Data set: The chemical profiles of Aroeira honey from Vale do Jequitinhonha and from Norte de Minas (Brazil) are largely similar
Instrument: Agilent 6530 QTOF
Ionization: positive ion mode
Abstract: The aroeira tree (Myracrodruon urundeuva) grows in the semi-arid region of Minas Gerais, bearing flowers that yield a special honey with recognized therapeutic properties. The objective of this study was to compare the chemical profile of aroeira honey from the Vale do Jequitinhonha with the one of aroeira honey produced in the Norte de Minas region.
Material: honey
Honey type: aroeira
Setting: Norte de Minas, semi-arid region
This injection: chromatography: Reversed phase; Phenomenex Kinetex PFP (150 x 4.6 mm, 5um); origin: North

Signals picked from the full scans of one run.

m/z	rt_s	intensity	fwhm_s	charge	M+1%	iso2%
137.964	354	1.5e3	28	-	-	-
399.141	354	1.4e3	6	-	-	-
414.270	354	1.3e3	23	-	-	-
321.147	354	1.1e3	3	-	-	-
233.153	355	1.6e3	3	-	-	-
262.109	355	1.0e3	6	-	-	-
543.182	355	3.6e3	4	1	26	-
339.156	355	1.8e3	5	-	-	-
124.039	355	1.6e3	15	-	-	-
297.243	355	1.4e3	16	-	-	-
130.066	355	1.2e3	16	-	-	-
160.076	356	3.2e3	5	-	-	-
236.148	356	1.1e3	3	-	-	-
193.931	356	1.1e3	5	-	-	-
265.025	356	1.5e3	11	-	-	-
346.150	356	1.2e3	6	-	-	-
382.148	357	1.6e3	63	-	-	-
109.101	357	1.3e3	10	-	-	-
123.045	357	2.0e3	6	-	-	-
310.131	357	1.6e3	5	-	-	-
111.045	357	1.4e3	23	-	-	-
165.055	358	3.7e3	5	-	-	-
383.146	358	3.5e3	5	1	24	-
292.117	358	1.9e3	6	-	-	-
279.159	358	1.1e3	12	-	-	-
119.049	358	9.5e2	13	-	-	-
393.297	359	1.5e3	55	-	-	-
311.135	359	1.1e3	8	-	-	-
365.103	360	1.4e3	5	-	-	-
120.908	360	1.0e3	15	-	-	-
353.170	361	1.8e3	7	1	31	-
233.158	361	1.3e3	4	-	-	-
313.090	361	1.7e3	5	-	-	-
178.123	361	1.0e3	5	-	-	-
114.066	361	9.8e2	18	-	-	-
111.011	362	9.6e2	10	-	-	-
100.932	363	2.2e3	5	-	-	-
131.930	363	4.1e3	173	-	-	-
266.101	363	9.4e2	6	-	-	-
193.932	364	9.5e2	5	-	-	-
279.161	365	1.1e3	3	-	-	-
493.183	365	2.7e3	5	1	42	-
104.009	365	1.4e3	3	-	-	-
108.082	366	1.1e3	15	-	-	-
135.045	367	1.8e3	27	-	-	-
126.968	367	1.5e3	5	-	-	-
114.947	368	1.0e3	10	-	-	-
122.965	368	9.9e2	3	-	-	-
144.101	368	9.8e2	6	-	-	-
105.037	368	9.6e2	2	-	-	-
250.167	369	1.9e3	6	-	-	-
167.029	369	1.2e3	4	-	-	-
141.003	370	1.5e3	27	-	-	-
149.063	370	1.3e3	5	-	-	-
472.180	370	1.6e3	7	-	-	-
512.179	370	1.0e3	7	-	-	-
313.090	371	3.5e3	5	1	20	-
121.029	371	2.4e3	39	-	-	-
324.146	371	1.7e3	4	1	31	-
311.076	371	9.8e2	5	-	-	-
140.957	371	1.9e3	20	-	-	-
170.995	371	1.2e3	21	-	-	-
157.006	371	1.0e3	3	-	-	-
167.034	372	1.2e3	13	-	-	-
194.118	372	2.9e3	36	-	-	-
173.072	372	2.0e3	4	-	-	-
146.063	372	1.1e3	2	-	-	-
134.941	373	1.2e3	7	-	-	-
318.155	373	2.4e3	5	-	-	-
149.058	373	1.8e3	26	-	-	-
154.976	373	1.0e3	13	-	-	-
303.145	374	9.8e2	20	-	-	-
126.949	374	1.3e3	28	-	-	-
220.098	375	3.1e3	6	-	-	-
166.087	375	2.5e3	5	-	-	-
174.092	375	2.0e3	6	-	-	-
180.101	375	1.1e3	9	-	-	-
105.034	375	1.0e3	7	-	-	-
153.137	375	1.0e3	7	-	-	-
274.108	375	3.0e3	5	1	31	-
445.797	375	1.2e3	33	-	-	-
414.266	375	1.1e3	4	-	-	-
180.976	375	1.0e3	12	-	-	-
501.211	375	1.0e3	6	-	-	-
232.154	376	3.9e3	5	-	-	-
244.098	376	2.1e3	5	-	-	-
330.145	376	1.8e3	3	-	-	-
152.981	376	1.7e3	21	-	-	-
372.104	376	1.6e3	5	-	-	-
119.049	376	1.0e3	22	-	-	-
382.149	376	1.5e3	19	-	-	-
138.964	377	2.2e3	13	-	-	-
136.074	377	1.1e3	5	-	-	-
236.129	377	1.1e3	5	-	-	-
216.981	377	1.1e3	19	-	-	-
115.054	377	1.0e3	6	-	-	-
132.081	377	3.0e3	4	1	14	-
324.143	377	1.5e3	4	-	-	-
234.150	377	1.5e3	26	-	-	-
130.065	378	3.7e3	4	-	-	-
442.172	378	1.6e3	10	1	41	-
143.066	378	1.2e3	7	-	-	-
323.125	378	1.4e3	5	-	-	-
329.084	378	1.2e3	5	-	-	-
110.071	379	1.5e3	17	-	-	-
393.297	379	1.1e3	12	-	-	-
127.073	379	1.1e3	7	-	-	-
134.943	379	9.8e2	10	-	-	-
185.109	380	9.5e2	3	-	-	-
339.156	380	2.4e3	9	-	-	-
391.285	380	1.5e3	14	-	-	-
193.929	380	1.3e3	23	-	-	-
142.946	380	1.1e3	15	-	-	-
113.964	381	2.2e3	25	-	-	-
265.024	381	1.4e3	25	-	-	-
261.044	381	1.3e3	4	-	-	-
509.173	381	1.0e3	4	-	-	-
297.241	382	1.7e3	9	-	-	-
149.063	382	1.5e3	9	-	-	-
111.044	382	9.5e2	9	-	-	-
109.029	382	1.8e3	6	-	-	-
329.170	382	1.6e3	5	-	-	-
124.041	382	1.2e3	10	-	-	-
161.062	383	1.3e3	4	-	-	-
166.959	383	1.3e3	39	-	-	-
116.932	384	1.6e3	28	-	-	-
393.300	384	1.1e3	4	-	-	-
232.097	384	1.7e3	25	-	-	-
279.160	384	1.3e3	12	-	-	-
216.122	384	1.0e3	9	-	-	-
126.968	384	1.0e3	10	-	-	-
473.187	385	1.0e3	4	-	-	-
124.963	385	9.5e2	16	-	-	-
240.125	386	2.0e3	4	-	-	-
398.142	386	9.5e2	7	-	-	-
200.069	387	9.6e2	4	-	-	-
316.996	387	9.4e2	5	-	-	-
217.107	387	1.5e3	6	-	-	-
315.156	388	1.6e3	6	-	-	-
109.944	388	1.2e3	11	-	-	-
137.965	388	1.1e3	9	-	-	-
365.107	388	2.2e3	29	-	-	-
170.998	388	9.9e2	5	-	-	-
223.064	388	9.7e2	6	-	-	-
144.097	388	9.4e2	3	-	-	-
365.104	389	1.8e3	6	-	-	-
162.131	389	1.3e3	14	-	-	-
326.122	389	1.0e3	7	-	-	-
122.097	389	2.4e3	52	-	-	-
501.158	389	1.3e3	10	-	-	-
511.189	389	1.1e3	6	-	-	-
424.044	389	9.7e2	7	-	-	-
132.102	389	9.4e2	4	-	-	-
284.141	390	9.7e2	11	-	-	-
473.125	391	1.6e3	5	-	-	-
178.123	391	2.0e3	13	-	-	-
293.177	391	1.6e3	9	-	-	-
260.080	391	1.1e3	7	-	-	-
297.240	391	1.0e3	7	-	-	-
367.098	392	3.1e3	13	-	-	-
368.096	392	2.3e3	11	-	-	-
150.091	392	2.0e3	15	-	-	-
266.129	392	1.8e3	15	-	-	-
420.034	392	1.2e3	11	-	-	-
674.227	392	1.2e3	12	-	-	-
126.949	392	1.0e3	14	-	-	-
134.097	392	9.8e2	6	-	-	-
274.108	392	2.8e3	9	-	-	-
412.093	392	2.3e3	8	-	-	-
202.087	392	2.2e3	5	-	-	-
546.151	392	1.5e3	8	-	-	-
236.093	392	1.3e3	12	-	-	-
339.153	392	1.1e3	4	-	-	-
381.054	392	1.1e3	7	-	-	-
1042.328	392	9.4e2	9	1	64	-
709.191	393	4.2e3	10	-	-	-
464.064	393	2.9e3	13	1	25	-
418.036	393	2.4e3	14	-	-	-
220.097	393	1.6e3	9	-	-	-
228.102	393	1.6e3	12	-	-	-
265.023	393	1.2e3	5	-	-	-
677.242	393	1.2e3	12	-	-	-
386.086	393	1.0e3	16	-	-	-
218.118	393	1.0e3	3	-	-	-
244.098	393	2.4e3	9	-	-	-
731.173	393	2.1e3	11	-	-	-
280.119	393	1.8e3	8	-	-	-
388.079	393	1.7e3	9	-	-	-
112.039	393	1.6e3	10	-	-	-
721.216	393	1.6e3	7	-	-	-
711.194	393	1.2e3	7	-	-	-
402.063	394	2.7e3	9	1	24	56
143.059	394	1.9e3	12	-	-	-
190.086	394	1.4e3	15	-	-	-
298.130	394	1.4e3	7	-	-	-
1074.267	394	1.0e3	6	1	68	-
708.188	394	1.1e3	10	-	-	-
230.082	394	1.0e3	8	-	-	-
1058.295	394	9.9e2	9	-	-	-
276.055	395	3.1e3	10	-	-	-
